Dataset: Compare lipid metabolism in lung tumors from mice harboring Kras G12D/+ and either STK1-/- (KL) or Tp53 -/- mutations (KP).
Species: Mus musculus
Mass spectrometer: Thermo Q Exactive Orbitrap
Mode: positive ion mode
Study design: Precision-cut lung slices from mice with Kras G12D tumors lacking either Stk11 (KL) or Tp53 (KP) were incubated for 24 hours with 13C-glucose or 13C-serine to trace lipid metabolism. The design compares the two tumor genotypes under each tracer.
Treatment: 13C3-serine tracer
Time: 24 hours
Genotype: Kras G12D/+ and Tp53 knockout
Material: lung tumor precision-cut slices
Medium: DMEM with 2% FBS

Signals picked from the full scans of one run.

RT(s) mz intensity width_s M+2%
92 258.110 1.4e8 9 -
105 408.960 6.5e6 21 -
106 490.963 6.7e6 22 31
106 268.998 6.6e7 32 -
106 433.004 2.1e7 30 -
107 351.001 1.0e7 30 -
108 515.007 1.7e7 27 3
108 597.010 7.9e6 26 -
109 260.928 5.8e6 20 -
110 280.092 8.2e7 22 1
113 284.972 1.4e7 28 -
113 537.194 7.2e6 18 -
113 296.066 5.3e7 22 7
113 362.095 8.2e6 18 -
158 252.157 6.9e6 34 1
240 509.356 7.7e6 18 4
241 266.173 6.7e7 20 1
263 384.176 6.2e6 9 2
273 268.188 7.9e6 8 -
279 425.337 7.7e6 5 3
282 294.204 9.1e6 5 1
282 272.222 5.9e6 5 -
283 254.211 1.2e7 5 1
287 439.353 1.9e7 5 3
287 479.345 8.8e6 5 3
289 282.204 3.1e7 7 1
295 453.368 3.1e7 5 4
295 493.361 1.3e7 5 4
304 378.212 9.7e6 5 2
313 325.285 2.0e7 5 2
326 323.233 8.7e6 5 -
337 365.277 1.3e7 6 -
340 343.295 1.8e8 6 2
341 594.160 8.0e6 5 7
351 301.285 3.2e7 6 1
354 304.299 5.8e6 9 2
355 285.290 7.9e6 10 1
356 275.258 9.2e6 5 1
356 355.214 7.0e6 5 4
357 512.415 6.3e6 5 4
357 468.389 9.7e6 5 4
358 460.293 1.3e7 5 4
358 319.284 1.3e7 5 2
358 336.310 1.3e7 5 1
358 380.337 1.0e7 5 -
358 424.363 1.0e7 5 3
358 416.267 8.6e6 5 5
358 504.320 8.4e6 5 4
358 363.310 6.0e6 5 -
359 366.300 7.7e6 8 -
363 441.368 6.8e6 5 3
373 399.250 5.2e7 5 3
373 267.172 2.0e7 6 1
376 372.310 1.3e7 6 2
377 298.347 5.7e6 9 2
378 468.308 1.2e7 5 3
378 279.159 6.2e6 6 1
383 371.327 8.9e7 5 3
383 268.263 1.0e7 5 1
383 393.308 7.0e6 7 4
388 416.337 5.7e6 6 3
389 468.308 2.3e7 6 3
393 398.326 8.5e6 7 3
397 332.331 8.3e6 10 -
398 352.321 1.0e7 17 -
398 392.313 8.1e6 21 2
400 329.316 1.8e7 6 2
404 372.347 9.6e6 5 2
404 394.329 5.7e6 5 3
405 494.324 2.4e7 7 4
406 370.331 1.6e7 21 -
410 424.342 1.2e7 6 4
411 520.340 1.3e7 6 4
412 544.340 1.4e7 5 5
413 487.355 1.5e7 5 4
417 502.293 1.8e7 6 6
418 526.292 7.3e6 6 6
422 520.339 2.2e7 5 5
422 568.339 9.8e6 5 6
422 544.339 1.8e7 5 5
425 390.297 8.4e6 8 2
426 368.315 3.6e7 8 3
426 350.305 1.0e7 9 3
427 526.292 1.1e7 6 6
427 400.342 1.4e8 6 3
427 502.292 2.0e7 6 5
428 496.339 1.1e8 5 4
429 518.321 1.2e7 6 3
436 346.274 7.3e6 5 2
436 399.358 8.1e6 6 3
438 583.324 9.0e6 5 5
440 524.334 8.7e6 6 5
441 496.340 3.9e8 6 5
442 518.321 3.9e7 7 4
444 426.357 2.8e7 6 3
444 522.355 7.2e6 6 -
445 336.326 2.3e7 6 3
446 622.407 6.3e6 9 8
447 454.292 2.8e7 6 6
449 480.308 5.7e6 6 4
454 352.321 1.1e8 6 3
454 374.302 1.5e7 6 3
454 411.369 6.6e6 8 3
456 340.321 2.2e7 6 2
456 522.355 1.6e7 6 4
457 417.336 6.2e6 6 4
461 480.308 8.7e6 6 5
461 650.439 8.2e6 10 8
462 420.332 3.2e7 5 3
462 425.287 6.0e6 5 3
469 480.345 3.2e7 6 -
469 502.327 5.7e6 5 4
470 515.387 2.5e7 6 5
470 482.360 1.6e7 6 3
475 473.340 9.3e6 6 4
476 438.298 4.6e7 6 3
476 440.313 9.4e6 6 3
486 524.371 8.3e6 6 4
488 637.305 7.4e7 5 8
488 654.332 5.8e7 5 8
488 659.286 7.7e6 5 7
499 524.372 6.3e7 5 5
499 546.353 9.7e6 6 5
506 518.369 1.2e7 6 5
528 543.418 1.2e7 6 5
538 771.645 1.5e8 5 14
538 793.625 5.7e7 5 14
554 793.625 8.9e7 6 14
554 771.644 2.9e8 6 14
611 623.644 6.8e6 4 9
613 894.753 1.0e7 24 20
614 845.741 8.6e6 21 -
616 884.542 6.1e6 11 19
619 697.656 3.3e7 5 12
619 675.675 6.1e8 5 12
622 650.475 8.2e6 6 8
630 597.487 6.2e6 6 8
631 573.487 1.2e7 9 8
631 762.527 6.3e6 9 10
635 523.471 2.7e7 5 7
635 712.511 7.0e6 5 11
637 735.564 1.0e7 8 10
640 788.542 1.4e7 5 9
640 771.516 6.8e6 5 13
642 676.490 1.4e7 11 7
642 743.482 5.9e6 5 10
643 738.527 3.0e7 6 10
643 721.500 1.9e7 6 11
644 549.487 9.2e7 6 8
645 623.502 8.5e7 10 10
645 900.558 7.6e7 6 16
645 883.532 4.6e7 6 15
647 599.502 1.2e8 9 9
647 876.558 6.9e7 6 -
647 859.532 5.8e7 6 -
647 835.532 4.5e7 5 12
647 852.558 4.3e7 5 13
648 703.509 1.1e7 15 -
649 722.532 2.0e7 5 10
650 702.506 2.5e7 15 -
650 812.542 5.0e7 5 12
650 795.516 1.9e7 5 12
650 717.553 6.7e6 6 10
653 575.503 2.9e8 6 9
653 764.542 1.3e8 6 12
653 747.516 7.9e7 6 11
653 788.542 3.6e7 6 12
653 771.516 1.9e7 6 13
653 1494.025 1.1e7 4 45
653 769.498 6.5e6 7 -
654 625.518 3.3e7 12 10
654 902.574 2.5e7 6 16
654 608.464 1.5e7 6 8
655 885.548 1.6e7 7 16
655 970.776 5.8e6 45 -
656 844.738 6.2e7 47 17
656 1227.756 1.1e7 6 29
656 895.756 3.5e7 53 -
656 968.769 2.3e7 44 -
656 726.506 8.5e6 6 -
658 675.543 2.4e7 5 12
658 878.574 1.6e7 10 17
658 861.548 1.5e7 10 13
658 568.534 9.0e6 5 8
659 679.706 1.2e7 4 14
659 797.532 6.4e6 5 14
660 601.518 5.9e7 7 9
660 814.558 1.3e7 5 15
660 773.532 1.1e7 6 13
660 790.558 2.4e7 6 11
661 780.537 4.5e7 7 11
662 678.506 5.2e8 6 9
662 700.487 7.7e6 5 -
663 869.553 1.8e7 5 15
663 609.523 1.4e7 5 12
663 855.652 1.1e7 5 15
663 752.521 8.4e6 6 11
663 613.518 6.3e6 5 11
664 845.552 1.3e7 5 15
664 585.523 1.2e7 5 8
